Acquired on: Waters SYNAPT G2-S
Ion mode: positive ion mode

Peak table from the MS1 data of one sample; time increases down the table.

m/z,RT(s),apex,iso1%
823.0698,401,3.2e4,-
799.6098,401,2.7e4,-
799.4664,401,2.6e4,-
848.5838,401,2.6e4,-
799.6928,401,2.4e4,-
823.2136,401,2.3e4,-
822.9454,401,2.3e4,-
848.1997,401,2.1e4,30
799.6410,401,2.1e4,-
777.4545,401,2.0e4,-
847.7368,401,1.5e4,207
848.2286,401,1.5e4,49
823.2958,401,1.4e4,114
848.2841,401,1.3e4,44
849.6407,401,1.2e4,-
848.3686,401,1.1e4,-
847.4983,401,1.1e4,232
847.4411,401,1.0e4,-
823.8281,401,9.9e3,-
799.3848,401,9.8e3,-
849.6943,401,9.8e3,-
799.2660,401,9.8e3,-
848.9427,401,9.7e3,-
848.3076,401,9.4e3,109
849.3841,401,9.0e3,-
848.4318,401,8.8e3,134
823.5715,401,8.5e3,-
822.3168,401,8.3e3,-
849.3207,401,7.7e3,-
846.1346,401,7.5e3,-
846.8640,401,7.4e3,-
825.6324,401,7.0e3,-
847.6045,401,6.8e3,-
842.8741,401,6.6e3,-
846.8854,401,6.2e3,-
846.8090,401,5.8e3,-
821.4499,401,5.6e3,-
828.1154,401,5.4e3,-
799.9454,401,5.4e3,-
814.2725,401,5.4e3,-
